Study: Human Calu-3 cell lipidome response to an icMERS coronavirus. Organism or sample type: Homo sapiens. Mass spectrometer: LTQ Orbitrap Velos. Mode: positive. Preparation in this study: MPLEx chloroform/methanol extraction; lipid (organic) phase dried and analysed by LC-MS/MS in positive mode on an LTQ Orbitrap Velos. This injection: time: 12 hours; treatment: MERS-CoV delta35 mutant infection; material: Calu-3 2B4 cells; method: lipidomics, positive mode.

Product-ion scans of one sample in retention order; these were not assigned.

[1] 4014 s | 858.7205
>33% at m/z 183.9797.
8-33% at m/z 184.9804.
<8% at m/z 840.9532; 185.9861; 601.4327; 602.6555; 575.5868; 593.5688; 281.1654; 815.8254; 839.8801; 576.6135; 841.8710; 798.8804; 799.7444; 599.6739; 594.5499; 675.7484; 592.6232.

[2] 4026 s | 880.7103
>33% at m/z 820.7127; 183.9566; 821.6673.
8-33% at m/z 605.5926; 604.5751; 819.9081; 581.4995; 580.5129.
<8% at m/z 863.7818; 579.4418; 862.8031; 739.6459; 603.5873; 696.7615; 697.6895; 822.4810; 594.5012; 674.7221; 861.8140; 184.8386; 283.1558; 577.5933; 675.7272.

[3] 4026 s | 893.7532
>33% at m/z 184.0734.
8-33% at m/z 524.5770; 185.0770; 146.9821.
<8% at m/z 125.0006; 466.4320; 710.6127; 97.1011; 497.3022; 710.6950; 688.6285; 111.1169; 393.3757; 637.4723; 639.1320; 438.4043; 125.1325; 422.4071; 465.4305; 471.0114; 203.0856; 311.2384.

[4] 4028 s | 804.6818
>33% at m/z 183.9552.
8-33% at m/z 605.5825.
<8% at m/z 786.7811; 663.6409; 184.9823; 745.5839; 785.8143; 619.6810; 566.5776; 787.7969; 621.6076; 744.8073; 761.6921.

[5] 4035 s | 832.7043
>33% at m/z 184.0098.
8-33% at m/z 691.7665; 185.0013.
<8% at m/z 814.9338; 186.0636; 773.6423; 691.0361; 355.1410; 576.6726; 649.7563; 813.9222; 772.3036; 815.8071; 647.7943; 689.6587; 789.5434.

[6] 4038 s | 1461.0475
>33% at m/z 857.5308; 1443.0830; 868.6665; 886.6487; 872.4620; 871.6384; 885.6339; 898.6956; 878.6688; 859.6250; 882.7623.
8-33% at m/z 858.5265; 849.7898; 854.5502; 897.6472; 853.6475; 867.6482; 881.5773; 860.5602; 884.4246; 1401.1281; 810.7515; 1375.4585; 736.8538; 575.6083; 1346.3986; 1443.8665; 639.6100; 841.6925; 637.5197; 1191.3669; 851.6074; 600.5198; 842.7737; 840.8267; 964.5005.

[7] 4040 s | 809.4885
>33% at m/z 435.4532; 417.4791.
8-33% at m/z 340.0069; 791.9518; 792.5571.
<8% at m/z 749.6121; 750.6776; 684.7540; 790.5967; 184.0128; 319.3798; 434.0675; 685.7890; 765.6219; 321.3556; 625.6926; 766.6544; 333.4019; 277.2587; 452.4767.

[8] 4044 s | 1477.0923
>33% at m/z 876.6014; 875.6349; 601.6121; 602.6285.
8-33% at m/z 874.7140; 873.6068; 902.6484; 877.6248; 878.6790; 900.6351.
<8% at m/z 858.6631; 856.6931; 901.6320; 857.5909; 604.6617; 855.6040; 600.6331; 881.6177; 603.6917; 872.6261; 849.6023; 599.5585; 899.6216; 850.5985; 1459.3477; 882.6711; 871.6499; 575.7996; 883.5658; 884.6621; 627.7404; 853.6371; 854.6267; 628.6720; 576.6357; 605.7706.

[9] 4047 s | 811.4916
>33% at m/z 435.4955; 437.5286; 417.5034; 418.5068.
8-33% at m/z 751.6899; 794.6113; 793.8012; 752.6753; 340.0429; 792.8307; 342.0433.
<8% at m/z 341.0368; 767.7371; 184.1686; 627.6951; 630.7831; 768.7972; 321.3398; 628.8069; 791.2535; 333.4147; 322.2772; 306.3707; 631.8353; 453.7578; 291.3295; 537.7120; 686.8553; 208.0766; 153.0688; 221.0457; 195.2347; 266.2809; 527.5317; 181.1987; 650.1720.

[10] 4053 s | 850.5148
>33% at m/z 184.0734.
8-33% at m/z 146.9820.
<8% at m/z 124.9999; 95.0854; 120.9656; 109.1010; 135.1165; 274.9713; 97.1011; 185.0778; 400.9970; 98.9840; 121.1012; 399.9994; 738.1836; 645.6149; 667.6107; 363.3595; 791.5964; 123.1182; 111.1177; 157.8290; 315.9031; 783.6421; 484.9194; 724.9335; 698.8585; 141.9905; 502.3970; 599.5620.

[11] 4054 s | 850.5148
>33% at m/z 791.7346.
<8% at m/z 576.5806; 184.0421; 807.7535; 832.9902; 832.2467; 709.8564; 833.7894; 667.6809; 651.6539; 423.4216; 437.4794; 768.6317; 577.7402; 409.4885; 790.6649; 465.5487; 645.9289; 479.5220; 521.6982; 551.7380; 395.4178; 493.4749; 520.7119; 792.7228; 353.3422; 752.8115.

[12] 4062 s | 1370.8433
>33% at m/z 1354.3119; 1353.4552; 765.7626; 1363.5992.
8-33% at m/z 1298.3024; 820.1636; 1157.9974; 1312.3925; 788.7267; 819.1626; 1311.3297; 1184.3395; 765.0515; 821.1431; 879.9191; 783.7087; 1284.8988; 733.7560; 737.4839; 1104.3654; 818.5442; 763.8050; 1108.2207; 796.8145; 790.1013; 810.9010; 785.7966; 1085.0194; 1157.2847; 1310.6083; 695.4146; 1231.0948; 648.8290; 1313.2173; 1182.1635; 854.1193.

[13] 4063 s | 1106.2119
>33% at m/z 553.6122; 552.6095; 554.6150.
<8% at m/z 555.6168; 296.3319; 297.3351; 535.6021; 534.5985.

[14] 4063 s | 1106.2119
>33% at m/z 553.6629; 552.9940; 554.4120.
<8% at m/z 555.4628; 536.0851; 296.6908; 535.0276.

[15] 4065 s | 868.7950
>33% at m/z 184.0734.
8-33% at m/z 685.6706; 146.9819; 809.6646; 207.9985.
<8% at m/z 810.5471; 663.6224; 661.6149; 684.6624; 124.9997; 600.5074; 617.5311; 724.4943; 120.9662; 260.9623; 783.5821; 185.0774; 683.5912.

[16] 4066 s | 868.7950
>33% at m/z 809.7540.
8-33% at m/z 810.6827; 783.6553; 851.8510; 808.7800; 184.0178; 851.0041.
<8% at m/z 745.7217; 479.6525; 685.7706; 850.3662; 451.4975; 427.3833; 744.8687; 455.4860; 781.6367; 763.7105; 661.7739; 683.7473; 593.7030; 693.6612; 595.4982; 207.9508; 425.4460; 592.6467; 749.9216; 441.4313; 567.4302; 833.8162; 707.8116; 825.8434; 784.6528; 469.5169; 549.6567; 770.8300; 727.8275.

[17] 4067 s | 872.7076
>33% at m/z 184.0160.
8-33% at m/z 687.7599; 854.9962; 813.7228.
<8% at m/z 854.0904; 855.8480; 814.7483; 812.9344; 608.6540; 801.9038; 477.4354; 451.5178; 504.5504; 505.5134; 617.7695; 423.4807; 491.5582; 589.7140; 549.6367; 437.4164; 601.7751; 590.6394; 864.2399; 811.9955; 771.2396; 784.7648; 836.9907; 574.9789; 631.6292; 615.6509; 603.7026; 809.9923; 731.9005; 479.5505; 575.7187; 599.8397.

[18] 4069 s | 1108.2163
>33% at m/z 554.6154; 555.6177; 553.6127.
8-33% at m/z 556.6210; 552.6096.
<8% at m/z 297.3352; 296.3318; 298.3388; 536.6049; 535.6022; 537.6080.

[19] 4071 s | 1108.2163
>33% at m/z 554.6753; 553.7421; 555.6243.
8-33% at m/z 552.7471; 556.6112.

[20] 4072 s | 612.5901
>33% at m/z 357.0680; 255.2308; 356.0695; 283.2614; 355.0688; 402.9895.
8-33% at m/z 244.1720; 221.0846; 283.0458; 191.1785; 281.0497; 241.2212; 409.4047; 268.9936; 135.1178; 109.1010; 151.0398; 334.8864; 221.9954; 449.2064; 219.1616; 196.9578; 243.1552; 320.3836; 149.0450; 119.0243; 164.9389; 372.1189; 177.2164; 169.8996.

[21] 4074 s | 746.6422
>33% at m/z 552.6785; 183.9998.
8-33% at m/z 605.6150.
<8% at m/z 703.4977; 728.8115; 727.8839; 729.7013.

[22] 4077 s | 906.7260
>33% at m/z 183.9952; 847.7589; 846.6893.
8-33% at m/z 521.6237; 889.9722; 848.7859; 465.4688; 888.9714; 888.1932; 493.5142; 507.5733; 479.5042; 437.5011; 824.7516; 423.4811; 563.7203; 650.7385; 535.6406.
<8% at m/z 649.7413; 607.7064; 591.7474; 577.6580; 723.8539; 578.9019; 367.3558; 395.4371; 548.6760; 409.4771; 549.7186; 897.6267; 605.7704; 594.6088; 821.7314; 355.1719; 872.0196; 870.3227.

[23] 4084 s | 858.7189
>33% at m/z 717.7354; 183.9808.
8-33% at m/z 184.9864.
<8% at m/z 840.8875; 575.5615; 185.9966; 798.6920; 799.6513; 281.1092; 603.5727; 601.5394; 815.7195; 841.7913; 602.3989; 839.8646; 771.6264; 673.5863; 474.4714; 593.5390; 800.6976; 594.5526; 822.9361.

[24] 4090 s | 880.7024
>33% at m/z 605.6724; 579.5823.
8-33% at m/z 820.7776; 821.7748; 581.6069; 863.8433; 184.0298.
<8% at m/z 553.5796; 863.0334; 607.6291; 819.7545; 467.4055; 580.2150; 837.7700; 606.5674.

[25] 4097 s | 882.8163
>33% at m/z 607.6387; 606.6480; 581.5389; 183.9601; 865.7907; 580.5281.
8-33% at m/z 864.9570; 605.7166; 479.5408; 823.7286; 579.4805; 582.5500; 583.6272; 822.6762; 441.3690.
<8% at m/z 824.7957; 451.4629; 763.7950; 863.9283; 504.5063; 749.7984; 184.9416; 469.4346; 508.6650; 735.6854; 777.8279; 465.5300; 847.8544; 797.8044; 741.8154; 693.7787; 626.4763; 792.9351; 795.1016; 554.5804; 555.5971.

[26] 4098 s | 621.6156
>33% at m/z 603.6722; 407.4440; 435.5149; 379.4339; 351.3520; 565.3493; 463.5652; 365.3374.
8-33% at m/z 602.7554; 604.5873; 509.3826; 309.2702; 297.2918; 425.4964; 369.2419; 579.6646; 239.1475; 397.3458; 481.5307; 225.1744; 183.2301; 393.4246; 561.7467; 197.1769; 585.6970; 141.0796; 169.1529; 491.5241; 193.1386; 155.0764; 563.5092; 113.0948; 211.2583; 341.4175; 592.7979; 586.7618.

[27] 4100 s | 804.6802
>33% at m/z 183.9926.
8-33% at m/z 605.6197; 786.8683; 522.5919; 549.5514; 533.4944.
<8% at m/z 787.7457; 745.6129; 547.5408; 663.5942; 561.5653; 785.9841; 507.4756; 505.5050; 559.5634; 744.7509; 519.5258; 535.5172; 540.6790; 746.7238; 619.6166; 185.0013; 420.4166; 587.6615; 566.5670; 769.7108; 761.7190; 548.5952; 545.5151; 760.5817; 603.6226; 621.6957; 552.8267; 531.5894; 573.5837.

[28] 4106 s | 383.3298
>33% at m/z 365.2819.
8-33% at m/z 327.1595; 157.0672; 163.0324; 323.2448; 247.2253; 253.2063.
<8% at m/z 81.0962; 311.3346; 109.0195; 255.2008; 149.1448; 135.0684; 106.9683; 355.3434; 271.1873; 201.1324; 257.2292; 187.1239; 301.1425; 213.1357; 243.2311; 328.3425; 95.0372; 145.0761; 175.1140; 183.1219; 215.2054; 347.2061; 239.1539; 366.4029; 341.4060; 147.0612; 177.0596; 281.1881; 197.1429.

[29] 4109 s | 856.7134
>33% at m/z 183.9674.
<8% at m/z 592.4977; 796.6966; 838.9112; 797.6009; 837.9546.

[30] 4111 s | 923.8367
>33% at m/z 184.0735.
8-33% at m/z 553.6128; 185.0773; 554.6148.
<8% at m/z 552.6089; 124.9997; 905.8801; 641.1426; 655.6204; 902.0715; 641.5046; 95.0859; 109.1014; 835.8636; 106.9817; 111.1177; 731.6022; 859.3149; 853.0083; 179.9815; 862.4069; 364.9592; 447.7841; 338.7542; 564.9837; 534.2991.

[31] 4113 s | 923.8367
>33% at m/z 553.7018; 906.0460; 552.7779; 865.8131.
8-33% at m/z 863.9363; 907.0208; 554.7253; 838.8766; 836.0022; 864.7574; 905.1750; 641.2374; 639.5953; 862.1178; 619.8207; 622.7023; 608.6575; 783.8010; 593.6650.
<8% at m/z 642.2272; 621.6561; 643.4660; 782.7488; 748.8052; 522.5722; 892.0089; 863.2396; 849.7849; 667.7582; 607.7576; 838.0856; 650.8435; 678.6854; 625.6509; 620.7469; 671.6841.

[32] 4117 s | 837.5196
>33% at m/z 463.5269; 445.5162.
8-33% at m/z 340.0410; 778.7239; 820.3730.
<8% at m/z 819.2468; 349.4105; 777.6701; 461.9061; 291.3217; 305.3589; 818.2505; 793.7493; 794.7109.

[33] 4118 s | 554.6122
>33% at m/z 535.8770.
8-33% at m/z 297.5411; 296.5424.

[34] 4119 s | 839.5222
>33% at m/z 780.7535; 465.5460; 463.4590; 464.5285; 445.4421; 779.6159; 447.5046; 822.5924.
8-33% at m/z 821.8902; 792.6384; 339.9683; 762.5821; 821.0348; 564.5865; 342.0555; 795.6550; 796.7513; 654.7264.
<8% at m/z 340.9403; 754.5662; 781.6523; 563.6362; 349.3972; 565.8638; 791.7452; 277.2418; 566.6157; 750.5005; 656.9852; 794.9376; 375.4507; 726.8301; 335.3831; 820.1404; 184.0337; 552.5361.

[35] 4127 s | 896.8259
>33% at m/z 879.7927; 837.6852; 878.8281; 479.5137.
8-33% at m/z 455.3167; 599.5528; 625.6123; 861.8153; 569.4471; 836.6635; 735.7255; 451.4980; 641.5715; 811.6990; 838.8324; 615.6705; 483.4377; 598.6284; 548.6163; 693.7159; 711.7165; 617.5945; 427.3653; 624.6572; 549.5791; 493.5601; 577.6526; 749.7044; 621.5910; 643.4559; 809.7024; 507.5679.
<8% at m/z 593.5544; 601.5071; 669.5215; 651.6038.

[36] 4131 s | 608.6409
>33% at m/z 341.3608; 300.3267; 284.2949; 285.2984; 340.3580; 356.3891.
8-33% at m/z 352.3937; 296.3316; 590.6614; 328.3578; 342.3647; 286.3016; 282.3154; 272.2957; 338.3780; 496.2686.
<8% at m/z 327.3441; 298.3105; 301.3305; 326.3403; 313.3296; 310.3499; 312.3245; 270.2784; 324.3603; 357.3907; 268.3000; 95.0851; 299.3161.

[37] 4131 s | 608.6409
>33% at m/z 341.3895; 591.6647; 590.8156; 285.2976; 340.4041; 284.3276; 300.3531; 552.4150; 356.4106.
8-33% at m/z 342.3909; 286.3305; 589.7325; 296.3211; 301.3055; 352.4272.
<8% at m/z 550.4993; 547.6811; 272.3116; 548.6033; 551.4910; 496.3964; 282.3270; 268.2765; 314.3146; 139.0598.

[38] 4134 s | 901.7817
>33% at m/z 884.0475; 884.8969; 842.7039; 423.3745; 841.8666.

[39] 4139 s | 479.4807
>33% at m/z 425.4753.
8-33% at m/z 405.4273; 461.4569.
<8% at m/z 407.4302; 426.4135; 462.3789; 389.3824; 421.2538; 419.4010; 125.0106; 139.0276; 111.0075; 460.7659; 293.1956; 153.0858; 307.3824; 195.1627; 443.4449; 227.1979; 265.2697; 149.0339; 209.1523; 279.2811; 321.3607; 251.2103; 205.1693; 325.3796; 191.1580; 123.0311; 181.1749; 167.1179; 283.2684; 109.0906; 223.2218; 135.0473; 255.2634.

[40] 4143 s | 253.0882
>33% at m/z 194.9838; 235.2009; 210.9716; 59.0019; 193.0505.
8-33% at m/z 236.0927; 196.0786; 217.2068; 207.1997.
<8% at m/z 137.0886; 138.0695; 97.1272; 178.1507; 169.0341; 177.0556; 209.0254; 111.0509; 194.0830; 123.0478; 151.0458; 139.0601; 189.1489; 165.1116; 109.0829; 209.9492; 197.0905; 179.1027; 175.1404; 129.0517; 181.2010; 218.2081; 163.1810; 219.0824; 112.9966; 224.8622; 161.1424.
